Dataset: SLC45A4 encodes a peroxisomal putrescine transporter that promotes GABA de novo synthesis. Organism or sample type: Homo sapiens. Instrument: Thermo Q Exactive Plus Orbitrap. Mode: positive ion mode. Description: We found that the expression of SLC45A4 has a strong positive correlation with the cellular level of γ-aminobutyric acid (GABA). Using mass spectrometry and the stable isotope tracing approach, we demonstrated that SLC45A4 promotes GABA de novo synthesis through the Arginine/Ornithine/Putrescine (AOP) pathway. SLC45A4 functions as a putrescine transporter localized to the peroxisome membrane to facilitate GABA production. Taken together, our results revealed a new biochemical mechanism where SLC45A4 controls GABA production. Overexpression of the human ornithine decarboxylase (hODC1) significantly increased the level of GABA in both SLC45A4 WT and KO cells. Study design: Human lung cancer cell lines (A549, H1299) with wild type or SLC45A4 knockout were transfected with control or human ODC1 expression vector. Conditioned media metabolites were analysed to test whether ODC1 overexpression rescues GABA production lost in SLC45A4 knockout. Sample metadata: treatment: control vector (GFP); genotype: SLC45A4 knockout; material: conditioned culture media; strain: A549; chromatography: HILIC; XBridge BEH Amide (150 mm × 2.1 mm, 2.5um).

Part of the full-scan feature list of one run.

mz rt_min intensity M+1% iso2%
257.100 12.91 3.0e5 - -
146.165 12.93 5.4e5 - -
88.051 13.14 3.4e6 2 -
128.954 15.51 4.1e5 - -
419.275 15.54 2.4e5 - -
165.051 15.61 8.8e5 5 15
176.139 15.61 3.2e5 - -
314.181 15.62 2.4e5 - -
146.165 15.62 5.8e5 8 -
208.044 15.62 3.5e5 - -
106.087 15.67 3.7e5 - -
343.145 15.68 7.3e5 31 -
130.061 15.68 5.8e5 - -
139.050 15.68 3.5e5 - -
209.102 15.69 3.7e5 - -
118.087 15.69 7.7e6 6 -
270.155 15.70 2.9e5 - -
182.102 15.70 2.7e5 - -
226.129 15.70 2.3e5 - -
252.144 15.75 3.2e5 - -
144.040 15.75 2.9e5 - -
134.081 15.81 3.7e5 - -
142.948 15.81 4.7e5 - -
186.062 15.81 3.0e5 - -
116.071 15.83 4.0e5 - -
188.128 15.83 2.4e5 - -
104.071 15.85 6.6e5 - -
136.062 15.88 3.8e5 - -
87.045 15.88 3.9e5 - -
122.081 15.92 1.7e6 - -
156.077 15.92 4.2e5 - -
148.097 15.92 2.6e5 - -
217.107 16.13 3.2e5 - -
340.248 16.25 4.8e5 - -
156.040 16.25 4.5e5 - -
388.254 16.26 3.2e5 - -
312.253 16.29 1.2e6 20 -
166.107 16.30 4.6e5 - -
131.070 16.34 2.6e5 - -
123.056 16.40 2.6e5 - -
210.134 16.64 3.1e5 - -
146.980 16.69 2.4e5 - -
144.982 16.74 5.4e5 - -
175.097 16.74 2.9e5 - -
327.141 16.79 4.3e5 - -
132.102 16.79 2.7e5 - -
133.086 16.80 2.1e5 - -
88.076 17.07 5.3e5 - -
133.097 17.12 3.1e5 - -
89.060 17.16 3.1e5 - -
344.228 17.37 5.3e5 - -
300.202 17.37 7.9e5 - -
212.149 17.47 6.8e5 - -
168.123 17.47 1.4e6 - -
245.150 17.47 2.8e5 - -
152.100 17.74 2.2e5 - -
151.097 17.78 3.1e6 - -
239.128 17.83 4.9e5 - -
228.196 17.83 2.6e5 - -
371.316 17.92 6.4e5 23 -
388.342 17.92 4.9e5 - -
391.284 17.92 3.5e5 - -
393.298 17.92 2.3e5 26 -
100.076 17.95 4.0e5 - -
419.316 17.98 5.1e5 26 -
122.097 17.99 1.4e6 - -
488.395 17.99 2.1e5 32 -
383.204 18.07 1.0e6 - -
138.091 18.13 4.4e5 - -
681.483 18.36 2.1e5 27 -
680.480 18.37 4.6e5 - -
647.459 18.60 5.8e5 45 10
310.201 19.05 5.3e5 - -
203.068 19.06 2.9e5 - -
296.100 19.11 2.7e5 - -
385.090 19.11 2.7e5 - -
178.123 19.85 3.5e5 - -
116.107 19.99 3.4e5 - -
102.128 20.00 1.3e6 8 -
116.144 20.09 2.1e5 - -
154.072 20.30 3.7e5 - -
88.113 20.47 2.2e6 - -
88.051 20.66 2.4e6 - -
129.102 20.70 4.1e5 - -
115.087 21.42 1.6e6 - -
420.279 21.57 2.2e5 - -
419.275 21.59 1.0e6 - -
176.139 21.67 4.7e5 10 -
554.906 21.87 2.9e5 - -
554.906 21.92 3.5e5 - -
554.906 21.98 2.6e5 - -
